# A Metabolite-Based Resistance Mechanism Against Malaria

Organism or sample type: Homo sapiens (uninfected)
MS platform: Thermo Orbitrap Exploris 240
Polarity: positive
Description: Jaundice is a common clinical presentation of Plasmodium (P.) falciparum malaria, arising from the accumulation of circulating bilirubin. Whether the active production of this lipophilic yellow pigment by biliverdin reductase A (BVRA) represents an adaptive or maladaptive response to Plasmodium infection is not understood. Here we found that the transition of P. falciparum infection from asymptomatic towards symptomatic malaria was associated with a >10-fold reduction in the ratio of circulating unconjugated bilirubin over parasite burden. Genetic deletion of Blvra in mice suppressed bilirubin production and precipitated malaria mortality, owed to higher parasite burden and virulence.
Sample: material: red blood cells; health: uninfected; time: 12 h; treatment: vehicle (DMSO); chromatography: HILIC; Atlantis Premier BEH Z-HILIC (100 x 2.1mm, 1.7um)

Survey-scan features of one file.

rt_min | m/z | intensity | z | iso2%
16.02 | 88.5738 | 2.1e5 | - | -
16.02 | 889.1157 | 2.0e5 | - | -
16.02 | 837.3866 | 1.8e5 | - | -
16.02 | 428.0359 | 1.7e5 | - | -
16.02 | 836.2738 | 1.6e5 | - | -
16.03 | 837.9969 | 4.4e5 | - | -
16.03 | 843.4426 | 4.4e5 | - | -
16.03 | 850.3369 | 3.9e5 | - | -
16.03 | 756.5994 | 3.2e5 | - | -
16.03 | 802.1544 | 2.9e5 | - | -
16.03 | 759.9967 | 2.6e5 | - | -
16.03 | 885.5222 | 1.8e5 | - | -
16.03 | 795.7372 | 1.7e5 | - | -
16.03 | 836.2186 | 1.5e5 | - | -
16.03 | 798.7905 | 1.4e5 | - | -
16.03 | 115.1227 | 1.2e5 | - | -
16.05 | 837.2169 | 2.4e5 | - | -
16.05 | 795.9469 | 2.4e5 | - | -
16.05 | 754.9977 | 2.0e5 | - | -
16.05 | 758.3498 | 1.9e5 | - | -
16.05 | 779.3351 | 1.6e5 | - | -
16.05 | 754.5477 | 1.6e5 | - | -
16.05 | 857.1673 | 1.6e5 | - | -
16.06 | 887.8190 | 2.0e5 | - | -
16.08 | 858.1136 | 3.2e5 | - | -
16.08 | 760.0978 | 2.2e5 | - | -
16.08 | 886.7618 | 1.9e5 | - | -
16.08 | 794.4723 | 1.6e5 | - | -
16.09 | 813.0037 | 2.2e5 | - | -
16.09 | 794.9986 | 1.7e5 | - | -
16.11 | 797.7896 | 4.5e5 | - | -
16.11 | 794.2076 | 3.3e5 | - | -
16.11 | 759.8484 | 2.7e5 | - | -
16.11 | 802.4187 | 2.7e5 | - | -
16.11 | 894.4074 | 2.6e5 | - | -
16.11 | 888.8205 | 2.0e5 | - | -
16.11 | 795.5777 | 2.0e5 | - | -
16.11 | 721.5730 | 1.9e5 | - | -
16.11 | 723.4782 | 1.9e5 | - | -
16.13 | 794.2614 | 2.7e5 | - | -
16.13 | 800.3128 | 2.3e5 | - | -
16.13 | 894.3491 | 2.1e5 | - | -
16.14 | 889.8806 | 4.8e5 | - | -
16.14 | 840.8881 | 3.4e5 | - | -
16.14 | 850.5588 | 3.2e5 | - | -
16.14 | 893.7605 | 3.0e5 | - | -
16.14 | 813.3202 | 2.1e5 | - | -
16.14 | 757.8997 | 2.1e5 | 2 | -
16.14 | 779.7903 | 2.0e5 | - | -
16.14 | 798.8407 | 2.0e5 | - | -
16.16 | 796.0518 | 3.6e5 | - | -
16.16 | 846.8296 | 3.5e5 | - | -
16.16 | 837.9409 | 3.3e5 | - | -
16.16 | 800.4158 | 2.4e5 | - | -
16.16 | 893.5874 | 2.4e5 | 1 | -
16.16 | 838.4980 | 2.3e5 | - | -
16.16 | 839.9976 | 1.8e5 | - | -
16.16 | 756.7005 | 1.6e5 | - | -
16.16 | 793.4705 | 1.4e5 | - | -
16.17 | 839.0529 | 4.2e5 | 3 | -
16.17 | 841.9989 | 3.7e5 | - | -
16.17 | 762.1967 | 1.7e5 | - | -
16.19 | 846.7177 | 3.9e5 | - | -
16.19 | 799.7356 | 2.9e5 | - | -
16.19 | 756.4500 | 2.9e5 | - | -
16.19 | 800.4709 | 2.3e5 | - | -
16.19 | 795.3150 | 2.2e5 | - | -
16.19 | 857.6685 | 2.1e5 | - | -
16.19 | 795.4724 | 2.1e5 | - | -
16.19 | 837.8848 | 1.8e5 | - | -
16.19 | 886.4090 | 1.7e5 | - | -
16.19 | 896.2898 | 1.4e5 | - | -
16.19 | 758.6999 | 1.4e5 | - | -
16.19 | 882.5206 | 1.1e5 | - | -
16.20 | 756.4991 | 3.2e5 | - | -
16.20 | 721.5259 | 2.2e5 | - | -
16.20 | 760.1473 | 1.8e5 | - | -
16.20 | 793.8922 | 1.3e5 | - | -
16.20 | 131.1176 | 9.7e4 | - | -
16.22 | 757.6014 | 5.0e5 | - | -
16.22 | 840.8326 | 3.9e5 | - | -
16.22 | 723.1918 | 3.2e5 | - | -
16.22 | 688.5925 | 2.5e5 | - | -
16.22 | 795.3678 | 2.2e5 | - | -
16.22 | 756.4000 | 2.2e5 | - | -
16.22 | 796.5782 | 1.6e5 | - | -
16.22 | 887.1144 | 1.3e5 | - | -
16.22 | 60.0442 | 1.3e5 | - | -
16.23 | 837.9976 | 4.4e5 | - | -
16.23 | 721.0965 | 4.2e5 | - | -
16.23 | 838.1075 | 3.4e5 | - | -
16.23 | 799.6316 | 2.9e5 | - | -
16.23 | 798.8923 | 2.5e5 | - | -
16.23 | 794.0506 | 2.5e5 | - | -
16.23 | 723.3831 | 2.4e5 | - | -
16.23 | 885.5210 | 2.2e5 | - | -
16.23 | 723.2873 | 2.2e5 | - | -
16.23 | 892.7624 | 1.9e5 | - | -
16.23 | 688.5469 | 1.7e5 | - | -
16.23 | 688.7298 | 1.6e5 | - | -
16.25 | 799.5796 | 4.8e5 | - | -
16.25 | 794.7353 | 3.9e5 | 1 | -
16.25 | 758.8005 | 2.4e5 | - | -
16.26 | 841.8331 | 4.7e5 | - | -
16.26 | 756.5503 | 2.9e5 | - | -
16.26 | 88.5621 | 2.3e5 | - | -
16.26 | 756.9507 | 2.1e5 | - | -
16.26 | 847.3281 | 1.5e5 | - | -
16.28 | 721.2872 | 5.9e5 | - | -
16.28 | 796.3684 | 5.2e5 | - | -
16.28 | 799.9430 | 3.8e5 | - | -
16.28 | 793.3652 | 2.8e5 | - | -
16.28 | 795.5252 | 2.6e5 | - | -
16.28 | 843.1647 | 2.3e5 | - | -
16.28 | 760.1981 | 2.1e5 | - | -
16.28 | 850.0574 | 1.9e5 | - | -
16.28 | 885.2938 | 1.8e5 | - | -
16.28 | 836.3858 | 1.8e5 | - | -
16.28 | 688.4570 | 1.8e5 | - | -
16.28 | 858.5035 | 1.7e5 | - | -
16.29 | 887.4104 | 4.7e5 | - | -
16.29 | 844.2732 | 4.3e5 | 3 | -
16.29 | 799.8909 | 3.4e5 | - | -
16.29 | 797.6309 | 3.3e5 | - | -
16.29 | 848.1599 | 2.7e5 | - | -
16.29 | 843.2197 | 2.4e5 | - | -
16.29 | 88.5679 | 2.3e5 | - | -
16.29 | 894.2902 | 2.1e5 | - | -
16.29 | 837.6098 | 2.1e5 | - | -
16.29 | 688.6377 | 1.7e5 | - | -
16.29 | 836.4412 | 1.5e5 | - | -
16.31 | 805.6343 | 4.7e5 | - | -
16.31 | 759.6517 | 4.6e5 | - | -
16.31 | 840.1090 | 3.9e5 | - | -
16.31 | 799.7868 | 3.9e5 | - | -
16.31 | 760.0480 | 2.8e5 | - | -
16.31 | 795.4199 | 2.6e5 | - | -
16.31 | 758.0501 | 2.5e5 | 2 | -
16.31 | 794.2095 | 2.5e5 | - | -
16.31 | 887.8806 | 2.1e5 | 1 | -
16.31 | 755.4488 | 2.0e5 | - | -
16.31 | 846.3827 | 1.9e5 | - | -
16.31 | 759.0990 | 1.8e5 | - | -
16.31 | 889.2346 | 1.7e5 | - | -
16.31 | 792.5238 | 1.4e5 | - | -
16.31 | 858.5606 | 1.4e5 | - | -
16.31 | 88.5855 | 1.3e5 | - | -
16.32 | 838.8315 | 5.6e5 | 2 | -
16.32 | 844.5510 | 4.5e5 | - | -
16.32 | 797.8412 | 4.3e5 | - | -
16.32 | 723.3354 | 3.4e5 | - | -
16.32 | 838.4419 | 2.6e5 | - | -
16.32 | 813.0575 | 2.5e5 | - | -
16.32 | 847.2178 | 2.1e5 | - | -
16.32 | 757.7019 | 2.0e5 | 2 | -
16.32 | 88.5796 | 1.8e5 | - | -
16.32 | 795.8936 | 1.7e5 | - | -
16.32 | 796.6325 | 1.5e5 | - | -
16.34 | 844.3283 | 5.9e5 | - | -
16.34 | 721.4303 | 4.9e5 | - | -
16.34 | 797.9475 | 4.6e5 | - | -
16.34 | 798.7363 | 3.4e5 | - | -
16.34 | 805.7399 | 3.4e5 | - | -
16.34 | 836.3305 | 2.4e5 | - | -
16.34 | 792.3668 | 2.2e5 | - | -
16.34 | 758.1505 | 2.1e5 | 2 | -
16.34 | 888.7608 | 2.0e5 | - | -
16.36 | 759.4011 | 6.0e5 | 1 | -
16.36 | 893.4699 | 3.9e5 | - | -
16.36 | 838.5538 | 3.1e5 | - | -
16.36 | 813.1619 | 2.8e5 | - | -
16.36 | 797.6841 | 2.7e5 | - | -
16.36 | 794.5240 | 2.5e5 | - | -
16.36 | 837.1099 | 2.4e5 | - | -
16.36 | 723.2395 | 2.2e5 | - | -
16.36 | 801.3125 | 2.2e5 | - | -
16.36 | 887.8230 | 2.2e5 | - | -
16.36 | 757.9501 | 2.1e5 | - | -
16.36 | 837.8286 | 1.7e5 | - | -
16.37 | 843.3862 | 4.8e5 | - | -
16.37 | 846.7738 | 4.3e5 | - | -
16.37 | 793.9448 | 4.0e5 | - | -
16.37 | 723.4304 | 3.9e5 | - | -
16.37 | 858.3935 | 3.3e5 | - | -
16.37 | 756.3500 | 2.5e5 | - | -
16.37 | 801.1026 | 2.5e5 | - | -
16.37 | 886.3500 | 2.4e5 | - | -
16.37 | 723.1919 | 2.3e5 | - | -
16.37 | 800.5772 | 2.2e5 | - | -
16.37 | 886.4666 | 2.1e5 | - | -
16.37 | 887.5845 | 2.1e5 | - | -
16.37 | 794.3139 | 2.0e5 | - | -
16.37 | 800.5240 | 1.9e5 | - | -
16.37 | 756.6505 | 1.8e5 | - | -
16.37 | 839.9975 | 1.5e5 | - | -
16.39 | 796.3151 | 5.4e5 | - | -
16.39 | 794.8945 | 4.6e5 | - | -
16.39 | 894.1124 | 4.2e5 | - | -
16.39 | 756.3995 | 3.6e5 | - | -
16.39 | 798.9981 | 3.5e5 | - | -
16.39 | 813.0034 | 3.0e5 | - | -
16.39 | 846.6059 | 2.8e5 | - | -
16.39 | 844.7743 | 2.7e5 | 1 | -
16.39 | 837.1632 | 2.6e5 | - | -
16.39 | 844.1063 | 2.4e5 | - | -
16.39 | 845.8284 | 2.0e5 | - | -
16.39 | 779.7909 | 2.0e5 | - | -
16.39 | 896.8182 | 1.8e5 | - | -
16.39 | 800.8392 | 1.4e5 | - | -
16.40 | 891.6452 | 4.8e5 | - | -
16.40 | 892.8785 | 4.3e5 | - | -
16.40 | 759.1496 | 4.0e5 | - | -
16.40 | 893.9354 | 3.7e5 | - | -
16.40 | 721.0485 | 3.6e5 | - | -
16.40 | 888.4087 | 3.1e5 | - | -
16.40 | 885.6866 | 2.7e5 | - | -
16.40 | 842.9436 | 2.7e5 | - | -
16.40 | 795.6829 | 2.5e5 | - | -
16.40 | 887.1745 | 2.5e5 | - | -
16.40 | 889.1751 | 2.3e5 | - | -
16.40 | 892.4675 | 2.2e5 | - | -
16.40 | 842.9984 | 2.2e5 | - | -
16.40 | 800.3134 | 1.9e5 | - | -
16.40 | 757.7518 | 1.7e5 | - | -
16.40 | 847.9378 | 1.5e5 | - | -
16.40 | 760.2491 | 1.5e5 | - | -
16.40 | 839.8876 | 1.4e5 | - | -
16.40 | 895.4054 | 1.2e5 | - | -
16.42 | 893.8182 | 3.5e5 | - | -
16.42 | 796.6853 | 3.1e5 | - | -
16.42 | 802.4185 | 3.0e5 | - | -
16.42 | 802.3642 | 2.9e5 | - | -
16.42 | 888.9982 | 2.3e5 | - | -
16.42 | 837.4992 | 1.8e5 | - | -
16.42 | 845.8850 | 1.6e5 | 3 | -
16.43 | 890.2338 | 2.1e5 | - | -
16.43 | 812.9512 | 2.0e5 | - | -
16.43 | 721.5255 | 2.0e5 | - | -
16.43 | 795.2090 | 1.9e5 | - | -
16.45 | 759.5520 | 5.8e5 | - | -
16.45 | 890.1751 | 3.3e5 | - | -
16.45 | 798.9460 | 3.0e5 | - | -
16.45 | 754.2976 | 2.8e5 | - | -
16.45 | 858.3372 | 2.3e5 | - | -
16.45 | 795.5239 | 2.2e5 | - | -
16.45 | 849.3292 | 1.9e5 | - | -
16.45 | 837.3849 | 1.7e5 | - | -
16.46 | 844.2181 | 6.0e5 | - | -
16.46 | 799.9966 | 5.3e5 | - | -
16.46 | 794.1554 | 2.9e5 | - | -
16.46 | 800.2077 | 2.9e5 | - | -
16.46 | 795.1038 | 1.9e5 | - | -
16.46 | 849.4394 | 1.5e5 | - | -
16.48 | 796.0520 | 4.3e5 | - | -
16.48 | 887.9962 | 2.9e5 | - | -
16.48 | 793.8927 | 2.6e5 | - | -
16.48 | 845.9969 | 2.0e5 | 2 | -
16.48 | 795.9478 | 1.8e5 | - | -
16.48 | 805.4756 | 1.8e5 | - | -
16.48 | 199.1801 | 1.2e5 | - | -
16.49 | 894.1718 | 4.0e5 | - | -
16.49 | 850.5588 | 2.9e5 | - | -
16.49 | 885.4067 | 2.9e5 | - | -
16.49 | 794.5767 | 2.6e5 | - | -
16.49 | 838.3863 | 2.5e5 | - | -
16.49 | 759.9471 | 2.3e5 | - | -
16.49 | 760.0979 | 2.2e5 | - | -
16.49 | 802.6291 | 1.9e5 | - | -
16.49 | 793.2101 | 1.6e5 | - | -
16.49 | 845.5498 | 1.4e5 | - | -
16.49 | 131.1176 | 1.3e5 | - | -
16.49 | 98.9744 | 1.2e5 | - | -
16.51 | 796.1576 | 5.4e5 | - | -
16.51 | 756.9502 | 2.6e5 | - | -
16.51 | 813.0565 | 2.5e5 | - | -
16.51 | 847.1064 | 2.4e5 | - | -
16.51 | 758.0002 | 2.3e5 | - | -
16.51 | 893.7003 | 2.1e5 | - | -
16.51 | 894.4070 | 1.9e5 | - | -
16.51 | 760.1979 | 1.8e5 | - | -
16.51 | 839.9436 | 1.5e5 | - | -
16.52 | 800.1544 | 3.9e5 | - | -
16.52 | 756.5003 | 3.7e5 | - | -
16.52 | 793.9969 | 3.6e5 | - | -
16.52 | 885.6326 | 3.1e5 | - | -
16.52 | 838.3313 | 2.6e5 | - | -
16.52 | 886.2888 | 2.5e5 | - | -
16.52 | 802.4710 | 2.2e5 | - | -
16.52 | 761.4470 | 1.5e5 | - | -
16.54 | 797.7900 | 3.0e5 | - | -
16.54 | 844.6075 | 3.0e5 | - | -
16.54 | 723.2394 | 2.9e5 | - | -
16.54 | 757.7013 | 2.7e5 | - | -
16.54 | 888.8210 | 2.4e5 | - | -
16.54 | 848.0520 | 2.2e5 | - | -
16.54 | 850.0563 | 2.2e5 | - | -
16.54 | 758.7002 | 2.2e5 | - | -
16.54 | 889.2912 | 2.0e5 | - | -
16.54 | 847.1619 | 1.7e5 | - | -
16.55 | 841.9435 | 2.9e5 | - | -
16.55 | 813.2678 | 2.5e5 | - | -
16.55 | 839.2768 | 2.2e5 | - | -
16.55 | 755.0988 | 2.0e5 | - | -
16.55 | 896.4678 | 1.9e5 | - | -
16.55 | 845.4944 | 1.8e5 | - | -
16.55 | 889.1153 | 1.6e5 | - | -
16.57 | 794.8410 | 5.2e5 | - | -
16.57 | 796.2099 | 5.0e5 | - | -
16.57 | 798.6829 | 3.6e5 | - | -
16.57 | 800.0493 | 3.5e5 | - | -
16.57 | 837.8855 | 3.1e5 | - | -
16.57 | 793.4180 | 3.1e5 | - | -
16.57 | 755.1499 | 2.9e5 | - | -
16.57 | 844.7750 | 2.9e5 | - | -
16.57 | 723.2877 | 2.9e5 | - | -
16.57 | 893.7604 | 2.8e5 | - | -
16.57 | 795.5233 | 2.3e5 | - | -
16.57 | 795.3127 | 1.8e5 | - | -
16.57 | 723.3832 | 1.8e5 | - | -
16.57 | 793.7866 | 1.8e5 | - | -
16.59 | 838.0532 | 4.7e5 | - | -
16.59 | 794.6831 | 4.6e5 | - | -
16.59 | 794.0502 | 2.9e5 | 1 | -
16.59 | 894.3486 | 2.8e5 | - | -
16.59 | 889.5276 | 2.7e5 | - | -
16.59 | 888.8796 | 2.2e5 | - | -
16.59 | 838.4406 | 2.0e5 | - | -
16.59 | 858.4497 | 1.4e5 | - | -
16.60 | 795.5786 | 3.6e5 | - | -
16.60 | 794.6304 | 3.4e5 | - | -
16.60 | 723.1443 | 2.8e5 | - | -
16.60 | 805.7402 | 2.8e5 | - | -
16.60 | 886.4092 | 2.8e5 | - | -
16.60 | 760.2480 | 2.6e5 | - | -
16.60 | 794.3658 | 2.0e5 | - | -
16.60 | 890.2937 | 1.7e5 | - | -
16.60 | 888.7017 | 1.3e5 | - | -
16.62 | 843.4435 | 5.0e5 | - | -
16.62 | 793.9460 | 3.9e5 | - | -
16.62 | 846.9400 | 3.7e5 | - | -
16.62 | 756.4506 | 3.3e5 | - | -
16.62 | 759.7013 | 3.3e5 | - | -
16.62 | 885.5219 | 3.1e5 | - | -
16.62 | 803.3618 | 2.5e5 | - | -
16.62 | 805.4747 | 2.4e5 | - | -
16.62 | 805.5273 | 2.4e5 | - | -
16.62 | 889.0582 | 2.3e5 | - | -
16.62 | 896.8760 | 1.5e5 | - | -
16.62 | 98.9679 | 1.2e5 | - | -
16.63 | 840.2207 | 5.4e5 | - | -
16.63 | 795.4729 | 3.3e5 | - | -
16.63 | 794.9987 | 3.2e5 | - | -
16.63 | 795.3675 | 2.1e5 | - | -
16.65 | 721.4781 | 3.8e5 | - | -
16.65 | 887.9372 | 3.2e5 | - | -
16.65 | 849.2183 | 2.3e5 | - | -
16.65 | 891.4092 | 2.0e5 | - | -
16.66 | 759.1996 | 4.2e5 | - | -
16.66 | 758.6000 | 3.9e5 | - | -
16.66 | 801.5757 | 2.9e5 | - | -
16.66 | 800.7358 | 2.7e5 | - | -
16.66 | 801.4177 | 2.5e5 | - | -
16.66 | 760.3989 | 2.5e5 | - | -
16.66 | 836.9423 | 2.3e5 | - | -
16.66 | 849.1643 | 2.1e5 | - | -
16.66 | 798.8405 | 1.8e5 | - | -
16.68 | 889.7630 | 5.8e5 | - | -
16.68 | 893.4673 | 5.5e5 | - | -
16.68 | 758.4998 | 5.3e5 | - | -
16.68 | 841.8890 | 4.9e5 | - | -
16.68 | 758.5491 | 4.8e5 | - | -
16.68 | 894.8204 | 4.3e5 | - | -
16.68 | 892.4682 | 3.8e5 | - | -
16.68 | 894.5256 | 3.5e5 | - | -
16.68 | 844.9416 | 3.3e5 | 3 | -
16.68 | 895.9942 | 3.2e5 | - | -
16.68 | 799.6837 | 3.2e5 | - | -
16.68 | 846.1635 | 2.6e5 | - | -
16.68 | 805.7931 | 2.4e5 | - | -
16.68 | 847.8851 | 2.2e5 | - | -
16.69 | 844.1089 | 5.6e5 | - | -
16.69 | 887.3500 | 3.7e5 | - | -
16.69 | 801.7871 | 3.0e5 | - | -
16.69 | 840.8318 | 2.7e5 | - | -
16.69 | 779.3354 | 2.7e5 | - | -
16.69 | 802.3131 | 2.6e5 | - | -
16.69 | 845.9413 | 2.4e5 | - | -
16.69 | 800.8916 | 2.1e5 | - | -
16.69 | 795.8401 | 1.6e5 | - | -
16.69 | 897.7016 | 1.6e5 | - | -
16.71 | 894.5836 | 5.0e5 | - | -
16.71 | 839.5527 | 4.6e5 | 2 | -
16.71 | 844.8854 | 4.5e5 | 3 | -
16.71 | 846.3288 | 4.5e5 | - | -
16.71 | 843.9983 | 4.5e5 | - | -
16.71 | 800.4721 | 4.3e5 | - | -
16.71 | 758.1008 | 3.9e5 | - | -
16.71 | 797.8948 | 3.6e5 | - | -
16.71 | 805.4205 | 3.6e5 | - | -
16.71 | 893.5852 | 3.2e5 | - | -
